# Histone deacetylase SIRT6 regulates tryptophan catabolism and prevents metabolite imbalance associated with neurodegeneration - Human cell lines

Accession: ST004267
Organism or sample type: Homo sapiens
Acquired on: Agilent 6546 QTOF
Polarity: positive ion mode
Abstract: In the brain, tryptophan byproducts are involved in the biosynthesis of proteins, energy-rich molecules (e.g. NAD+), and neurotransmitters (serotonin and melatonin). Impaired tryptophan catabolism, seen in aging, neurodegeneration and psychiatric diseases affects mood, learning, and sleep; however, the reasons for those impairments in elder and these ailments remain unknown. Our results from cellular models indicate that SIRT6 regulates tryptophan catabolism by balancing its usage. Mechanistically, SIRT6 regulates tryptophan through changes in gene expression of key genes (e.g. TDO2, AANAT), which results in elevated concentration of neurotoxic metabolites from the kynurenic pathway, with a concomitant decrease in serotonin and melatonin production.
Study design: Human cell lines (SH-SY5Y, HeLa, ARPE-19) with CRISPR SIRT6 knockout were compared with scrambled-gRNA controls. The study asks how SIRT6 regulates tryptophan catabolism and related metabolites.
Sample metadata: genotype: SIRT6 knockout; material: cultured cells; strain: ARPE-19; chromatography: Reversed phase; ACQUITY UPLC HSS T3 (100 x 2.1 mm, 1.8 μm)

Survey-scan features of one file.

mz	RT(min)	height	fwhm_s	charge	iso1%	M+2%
934.707	8.07	3.8e4	18	-	-	-
696.188	8.07	3.7e4	10	-	-	-
911.934	8.07	3.7e4	10	-	-	-
739.887	8.07	3.6e4	11	-	-	-
861.054	8.07	3.5e4	13	-	-	-
846.652	8.07	3.3e4	11	-	-	-
986.261	8.07	3.2e4	13	-	-	-
846.939	8.07	3.1e4	11	-	-	-
861.209	8.07	3.1e4	10	-	-	-
861.130	8.07	2.9e4	11	-	-	-
251.136	8.07	2.7e4	9	-	-	-
911.634	8.07	2.4e4	6	-	-	-
799.622	8.07	2.2e4	8	-	-	-
881.113	8.09	1.5e5	15	-	-	-
933.355	8.09	1.2e5	18	1	45	-
992.561	8.09	1.2e5	15	1	25	-
992.499	8.09	1.1e5	16	2	72	-
990.874	8.09	1.0e5	16	1	56	80
881.056	8.09	1.0e5	18	3	113	-
933.413	8.09	9.7e4	16	1	63	-
881.447	8.09	9.4e4	16	1	21	-
881.001	8.09	7.2e4	16	3	203	-
881.502	8.09	7.1e4	18	1	28	-
933.472	8.09	6.7e4	16	1	78	-
660.130	8.09	6.6e4	5	-	-	-
993.125	8.09	6.5e4	15	1	56	-
239.089	8.09	6.3e4	5	-	-	-
910.555	8.09	5.8e4	25	-	-	-
990.810	8.09	5.0e4	15	-	-	-
881.558	8.09	4.9e4	14	1	36	-
934.647	8.09	4.8e4	14	-	-	-
934.824	8.09	4.7e4	18	-	-	-
934.530	8.09	4.6e4	18	-	-	-
834.949	8.09	4.4e4	15	-	-	-
933.531	8.09	4.1e4	16	-	-	-
934.589	8.09	4.0e4	16	-	-	-
834.844	8.09	3.7e4	15	-	-	-
835.003	8.09	3.6e4	14	-	-	-
932.586	8.09	3.1e4	15	-	-	-
860.977	8.09	3.0e4	10	-	-	-
834.791	8.09	2.9e4	16	-	-	-
932.470	8.09	2.8e4	15	-	-	-
860.900	8.09	2.7e4	10	-	-	-
696.129	8.09	2.6e4	10	-	-	-
790.477	8.09	2.6e4	10	-	-	-
834.738	8.09	2.6e4	14	-	-	-
835.055	8.09	2.6e4	15	-	-	-
880.889	8.09	2.4e4	16	-	-	-
911.997	8.09	2.4e4	29	-	-	-
932.556	8.09	2.2e4	11	-	-	-
912.085	8.09	2.2e4	16	-	-	-
913.552	8.09	2.0e4	13	-	-	-
991.689	8.11	1.5e5	18	1	78	18
991.752	8.11	1.1e5	16	1	94	25
196.094	8.11	1.1e5	5	-	-	-
992.812	8.11	1.0e5	18	1	34	-
991.814	8.11	7.4e4	15	2	62	-
834.897	8.11	3.8e4	18	-	-	-
934.942	8.11	3.2e4	15	-	-	-
835.108	8.11	3.0e4	11	-	-	-
933.589	8.11	3.0e4	15	-	-	-
776.735	8.11	2.5e4	31	-	-	-
913.471	8.11	2.4e4	20	-	-	-
880.945	8.13	5.0e4	13	-	-	-
911.691	8.13	4.1e4	24	1	49	-
872.660	8.13	3.8e4	29	-	-	-
881.613	8.13	3.5e4	16	-	-	-
776.847	8.13	2.6e4	29	-	-	-
932.289	8.13	2.2e4	11	-	-	-
834.685	8.13	1.8e4	6	-	-	-
872.869	8.15	1.1e5	35	-	-	-
881.667	8.15	2.8e4	16	-	-	-
748.138	8.15	2.6e4	26	-	-	-
998.420	8.15	2.4e4	24	-	-	-
911.555	8.15	2.3e4	26	-	-	-
872.618	8.15	2.3e4	31	-	-	-
776.329	8.15	1.9e4	26	-	-	-
872.911	8.18	1.0e5	33	-	-	-
872.827	8.18	9.3e4	31	1	47	-
837.875	8.18	9.1e4	28	-	-	-
872.702	8.18	5.9e4	30	-	-	-
776.256	8.18	3.1e4	30	-	-	-
911.124	8.18	2.6e4	26	-	-	-
998.322	8.18	1.9e4	18	-	-	-
872.785	8.20	9.4e4	31	1	37	-
872.744	8.20	7.5e4	28	3	80	-
748.425	8.20	5.8e4	33	-	-	-
951.993	8.20	5.4e4	31	1	43	-
873.119	8.20	4.6e4	24	-	-	-
775.810	8.20	3.6e4	26	-	-	-
748.532	8.20	3.1e4	29	-	-	-
998.371	8.20	2.8e4	15	-	-	-
806.111	8.20	2.8e4	25	2	119	-
997.182	8.20	2.6e4	25	-	-	-
837.954	8.22	1.2e5	29	-	-	-
805.803	8.22	1.2e5	34	-	-	-
872.994	8.22	8.8e4	31	1	24	-
952.083	8.22	8.0e4	30	-	-	-
294.113	8.22	7.9e4	5	1	27	-
748.354	8.22	7.7e4	26	-	-	-
